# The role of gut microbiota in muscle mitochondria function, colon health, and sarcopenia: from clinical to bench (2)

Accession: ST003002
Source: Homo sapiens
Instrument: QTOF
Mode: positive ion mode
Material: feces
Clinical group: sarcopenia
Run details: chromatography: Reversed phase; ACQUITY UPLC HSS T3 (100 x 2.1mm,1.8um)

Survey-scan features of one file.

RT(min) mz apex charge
1.14 204.087 1.3e3 -
1.14 182.129 1.3e3 -
1.14 236.113 1.2e3 -
1.14 282.120 1.1e3 -
1.14 176.129 9.7e2 -
1.14 123.044 9.7e2 -
1.14 110.035 9.0e2 -
1.14 269.152 8.2e2 -
1.14 303.155 8.1e2 -
1.14 243.134 8.1e2 -
1.14 325.139 8.0e2 -
1.14 273.145 7.5e2 -
1.14 226.109 6.7e2 -
1.14 256.118 6.5e2 -
1.14 150.103 6.2e2 -
1.14 283.129 5.8e2 -
1.14 114.092 5.8e2 -
1.14 347.095 5.4e2 -
1.14 119.035 5.2e2 -
1.14 180.102 5.1e2 -
1.14 152.107 5.0e2 -
1.14 297.145 5.0e2 -
1.14 242.106 4.7e2 -
1.14 144.066 4.7e2 -
1.14 421.130 4.5e2 -
1.14 363.068 4.4e2 -
1.14 188.128 4.3e2 -
1.14 271.133 4.2e2 -
1.14 252.171 3.8e2 -
1.14 315.156 3.8e2 -
1.14 259.079 3.7e2 -
1.14 91.055 3.7e2 -
1.14 274.138 3.7e2 -
1.14 87.044 3.6e2 -
1.14 128.071 3.6e2 -
1.14 166.086 3.6e2 -
1.14 389.239 3.5e2 -
1.14 184.098 3.5e2 -
1.14 102.092 3.4e2 -
1.14 335.172 3.3e2 -
1.14 310.176 3.3e2 -
1.14 281.149 3.3e2 -
1.14 95.049 3.3e2 -
1.14 147.045 3.1e2 -
1.14 114.067 3.0e2 -
1.14 55.055 2.7e2 -
1.14 126.066 1.7e3 -
1.14 186.124 1.6e3 -
1.14 258.101 1.2e3 -
1.14 258.182 9.1e2 -
1.14 288.196 8.3e2 -
1.14 329.084 8.2e2 -
1.14 166.073 7.6e2 -
1.14 274.069 7.4e2 -
1.14 212.053 6.8e2 -
1.14 158.118 6.6e2 -
1.14 144.048 6.4e2 -
1.14 260.197 6.2e2 -
1.14 289.140 5.8e2 -
1.14 343.151 5.8e2 -
1.14 345.057 5.7e2 -
1.14 257.150 5.5e2 -
1.14 190.071 5.4e2 -
1.14 279.134 5.4e2 -
1.14 181.098 5.1e2 -
1.14 140.107 5.0e2 -
1.14 197.093 5.0e2 -
1.14 283.166 4.4e2 -
1.14 312.192 4.4e2 -
1.14 83.060 4.3e2 -
1.14 276.109 4.0e2 -
1.14 96.064 3.5e2 -
1.14 113.034 3.5e2 -
1.14 270.098 3.1e2 -
1.14 287.161 2.9e2 -
1.14 230.149 2.6e2 -
1.15 84.045 1.5e3 -
1.15 199.144 1.3e3 -
1.15 130.050 1.3e3 -
1.15 147.077 9.8e2 -
1.15 324.191 9.1e2 -
1.15 148.060 8.9e2 -
1.15 215.138 7.4e2 -
1.15 169.058 7.1e2 -
1.15 319.151 6.7e2 -
1.15 491.136 6.6e2 -
1.15 507.109 5.9e2 -
1.15 163.061 4.7e2 -
1.15 327.155 4.0e2 -
1.15 194.082 3.9e2 -
1.15 251.009 3.6e2 -
1.15 341.134 3.4e2 -
1.15 331.098 3.2e2 -
1.15 295.128 2.9e2 -
1.16 192.962 1.6e3 -
1.16 231.170 1.6e3 -
1.16 172.106 4.7e2 -
1.16 233.113 4.7e2 -
1.16 278.123 4.0e2 -
1.16 171.966 3.9e2 -
1.16 51.477 3.3e2 -
1.17 261.144 1.6e3 -
1.17 247.129 1.4e3 -
1.17 237.086 8.8e2 -
1.17 77.039 6.3e2 -
1.17 218.113 5.3e2 -
1.17 178.986 4.1e2 -
1.17 212.140 3.9e2 -
1.17 179.081 3.2e2 -
1.17 276.155 2.8e2 -
1.17 285.181 2.7e2 -
1.18 203.175 1.4e3 -
1.18 141.066 5.2e2 -
1.18 98.060 2.9e2 -
1.19 144.102 8.0e2 -
1.19 419.095 7.6e2 -
1.19 181.132 5.4e2 -
1.19 270.145 4.4e2 -
1.19 103.123 1.6e3 -
1.19 213.123 1.4e3 -
1.19 305.055 8.2e2 -
1.19 170.081 7.4e2 -
1.19 308.084 6.8e2 -
1.19 248.063 5.6e2 -
1.19 281.112 3.6e2 -
1.19 324.095 3.5e2 -
1.19 309.144 3.2e2 -
1.19 53.020 3.0e2 -
1.20 214.119 1.2e3 -
1.20 266.186 1.1e3 -
1.20 226.114 5.8e2 -
1.20 301.144 5.7e2 -
1.20 158.082 5.1e2 -
1.20 188.092 4.7e2 -
1.20 154.086 4.0e2 -
1.20 221.093 3.4e2 -
1.20 183.113 3.1e2 -
1.21 444.281 7.5e2 -
1.21 292.102 4.2e2 -
1.21 176.065 3.9e2 -
1.21 143.020 3.2e2 -
1.22 261.181 9.1e2 -
1.22 259.129 5.4e2 -
1.22 275.160 4.1e2 -
1.23 239.021 8.9e2 -
1.23 163.123 6.5e2 -
1.23 202.144 6.4e2 -
1.23 151.123 4.1e2 -
1.23 265.155 4.1e2 -
1.23 255.134 3.9e2 -
1.23 271.138 3.8e2 -
1.23 199.163 3.8e2 -
1.23 328.196 3.4e2 -
1.24 283.187 1.1e3 -
1.24 215.176 1.0e3 -
1.24 251.139 9.9e2 -
1.24 192.104 4.3e2 -
1.24 202.032 4.3e2 -
1.24 114.103 3.9e2 -
1.24 113.994 3.8e2 -
1.24 186.055 3.7e2 -
1.24 185.165 2.6e2 -
1.24 226.152 2.5e2 -
1.24 235.991 9.9e2 -
1.24 256.166 6.7e2 -
1.24 283.058 5.2e2 -
1.24 221.028 4.1e2 -
1.24 241.155 3.4e2 -
1.24 219.048 3.3e2 -
1.25 130.087 1.4e3 -
1.25 200.071 9.3e2 -
1.25 346.196 8.9e2 -
1.25 102.055 8.9e2 -
1.25 286.139 8.5e2 -
1.25 170.092 5.8e2 -
1.25 234.994 4.1e2 -
1.25 486.179 3.3e2 -
1.26 217.155 1.5e3 -
1.26 156.980 8.4e2 -
1.26 179.118 7.3e2 -
1.26 172.134 6.8e2 -
1.26 269.113 6.4e2 -
1.26 194.117 6.3e2 -
1.26 140.071 5.5e2 -
1.26 140.035 4.0e2 -
1.27 171.149 1.5e3 -
1.27 223.107 1.3e3 -
1.27 85.029 3.5e2 -
1.27 224.128 2.7e2 -
1.28 207.073 9.3e2 -
1.28 167.080 8.9e2 -
1.28 96.044 8.3e2 -
1.28 212.102 8.3e2 -
1.28 211.108 4.5e2 -
1.28 251.074 4.2e2 -
1.28 149.071 3.6e2 -
1.28 245.150 3.6e2 -
1.28 256.122 2.9e2 -
1.29 185.997 1.1e3 -
1.29 321.165 7.1e2 -
1.29 173.066 6.8e2 -
1.29 269.088 6.0e2 -
1.29 167.056 5.8e2 -
1.29 307.044 5.3e2 -
1.29 204.008 5.2e2 -
1.29 295.165 3.2e2 -
1.29 82.015 3.2e2 -
1.29 342.165 3.1e2 -
1.29 318.166 3.0e2 -
1.29 409.197 2.5e2 -
1.29 264.109 1.7e3 -
1.29 291.069 9.2e2 -
1.29 255.170 7.9e2 -
1.29 113.034 6.9e2 -
1.29 138.092 5.6e2 -
1.29 289.090 5.2e2 -
1.29 267.058 4.9e2 -
1.29 56.966 4.7e2 -
1.29 107.049 4.3e2 -
1.29 102.091 3.1e2 -
1.29 311.124 3.1e2 -
1.29 65.994 3.0e2 -
1.29 361.139 2.9e2 -
1.30 403.120 1.7e3 -
1.30 228.110 1.0e3 -
1.30 151.061 8.4e2 -
1.30 245.112 6.7e2 -
1.30 314.134 5.2e2 -
1.30 327.156 5.2e2 -
1.30 204.123 5.2e2 -
1.30 81.033 4.5e2 -
1.30 263.124 4.3e2 -
1.30 281.150 3.8e2 -
1.30 111.055 3.6e2 -
1.30 238.107 3.5e2 -
1.30 327.048 3.5e2 -
1.30 269.063 3.1e2 -
1.30 373.109 2.9e2 -
1.31 168.103 1.7e3 -
1.31 285.094 1.1e3 -
1.31 74.060 8.8e2 -
1.31 217.118 8.3e2 -
1.31 179.964 5.5e2 -
1.31 302.207 4.4e2 -
1.31 144.066 4.2e2 -
1.31 227.106 4.1e2 -
1.31 125.071 4.1e2 -
1.31 230.139 3.8e2 -
1.31 195.077 3.4e2 -
1.31 343.100 3.2e2 -
1.31 236.092 3.2e2 -
1.31 193.097 2.8e2 -
1.32 147.047 8.4e2 -
1.32 194.082 3.4e2 -
1.33 174.076 1.7e3 -
1.33 242.114 1.7e3 -
1.33 257.090 1.3e3 -
1.33 201.124 1.2e3 -
1.33 198.088 9.4e2 -
1.33 287.123 6.7e2 -
1.33 169.098 5.4e2 -
1.33 100.039 4.8e2 -
1.33 231.081 3.5e2 -
1.33 326.171 3.3e2 -
1.33 257.113 3.2e2 -
1.33 123.045 3.1e2 -
1.33 132.958 3.0e2 -
1.33 295.128 3.0e2 -
1.34 315.105 1.4e3 -
1.34 239.103 9.4e2 -
1.34 331.079 4.0e2 -
1.34 189.124 3.8e2 -
1.34 127.087 3.4e2 -
1.34 131.154 3.3e2 -
1.34 212.128 2.7e2 -
1.34 136.062 2.5e2 -
1.34 98.962 4.0e2 -
1.34 323.165 4.0e2 -
1.34 237.124 3.7e2 -
1.34 257.185 3.1e2 -
1.35 296.161 6.2e2 -
1.35 322.136 5.2e2 -
1.35 341.134 5.1e2 -
1.35 243.085 4.2e2 -
1.35 253.071 3.2e2 -
1.35 338.111 3.1e2 -
1.35 110.060 2.8e2 -
1.36 230.104 1.3e3 -
1.36 212.098 1.3e3 -
1.36 352.139 1.0e3 -
1.36 201.196 9.0e2 -
1.36 160.097 6.9e2 -
1.36 158.082 5.5e2 -
1.36 271.080 4.9e2 -
1.36 95.049 3.4e2 -
1.36 282.144 3.4e2 -
1.36 257.063 3.4e2 -
1.36 247.128 2.5e2 -
1.37 221.128 1.3e3 -
1.37 300.154 8.5e2 -
1.37 253.118 7.9e2 -
1.37 252.084 7.1e2 -
1.37 313.089 5.3e2 -
1.37 273.097 4.0e2 -
1.37 256.125 2.9e2 -
1.38 411.183 5.6e2 -
1.38 136.929 4.9e2 -
1.38 68.995 3.2e2 -
1.38 221.092 2.5e2 -
1.39 126.067 6.9e2 -
1.39 284.124 6.6e2 -
1.39 272.122 5.2e2 -
1.39 159.113 2.8e2 -
1.40 251.101 8.4e2 -
1.40 210.133 4.7e2 -
1.40 150.055 4.5e2 -
1.40 239.025 3.3e2 -
1.41 182.092 9.5e2 -
1.41 100.112 5.0e2 -
1.41 258.145 3.5e2 -
1.41 123.056 3.1e2 -
1.42 267.098 1.3e3 -
1.42 114.092 5.8e2 -
1.42 168.064 5.5e2 -
1.42 159.029 5.3e2 -
1.42 256.128 3.8e2 -
1.43 127.050 1.0e3 -
1.43 253.093 4.1e2 -
1.43 527.159 4.1e2 -
1.43 159.076 2.9e2 -
1.44 291.049 1.1e3 -
1.44 455.224 5.3e2 -
1.44 160.108 5.1e2 -
1.44 226.069 3.8e2 -
1.44 181.096 3.1e2 -
1.44 288.228 1.1e3 -
1.44 125.107 8.8e2 -
1.44 477.206 7.2e2 -
1.44 419.286 6.8e2 -
1.44 110.035 4.8e2 -
1.44 98.962 4.2e2 -
1.44 204.087 3.9e2 -
1.44 144.103 3.4e2 -
1.45 259.201 8.5e2 -
1.45 294.181 5.3e2 -
1.45 387.126 4.2e2 -
1.45 218.158 3.8e2 -
1.45 113.108 3.2e2 -
1.46 186.148 1.4e3 -
1.46 239.139 8.0e2 -
1.46 140.081 6.0e2 -
1.46 67.054 3.7e2 -
1.47 150.077 1.1e3 -
1.47 181.059 3.9e2 -
1.47 88.076 3.3e2 -
1.48 198.062 1.5e3 -
1.48 311.073 5.3e2 -
1.48 289.090 3.7e2 -
1.48 115.951 2.8e2 -
1.49 145.008 6.7e2 -
1.49 354.139 5.4e2 -
1.49 173.079 3.7e2 -
1.49 164.118 1.6e3 -
1.49 83.060 1.1e3 -
1.49 141.040 7.1e2 -
1.49 268.103 6.4e2 -
1.49 359.095 5.6e2 -
1.49 230.186 5.4e2 -
1.49 290.087 4.2e2 -
1.50 282.145 6.7e2 -
1.50 135.030 3.0e2 -
1.50 242.187 2.8e2 -
1.51 102.969 9.1e2 -
1.51 68.050 6.4e2 -
1.51 285.155 5.7e2 -
1.51 147.120 3.9e2 -
1.52 224.128 1.3e3 -
1.52 155.082 8.4e2 -
1.52 230.150 7.3e2 -
1.52 285.094 4.0e2 -
1.52 273.097 3.4e2 -
1.52 259.176 3.3e2 -
1.53 249.085 7.2e2 -
1.53 174.149 6.0e2 -
1.53 91.015 4.6e2 -
1.53 200.022 2.6e2 -
1.53 329.063 4.1e2 -
1.53 257.113 3.1e2 -
1.53 167.082 2.5e2 -
1.54 245.186 8.0e2 -
1.54 205.969 6.6e2 -
1.54 274.013 6.0e2 -
1.54 302.207 5.3e2 -
1.54 280.202 3.8e2 -
1.54 491.135 3.4e2 -
1.54 349.175 3.1e2 -
1.55 153.041 1.5e3 -
1.55 259.049 1.2e3 -
1.55 307.168 7.5e2 -
1.55 181.017 5.8e2 -
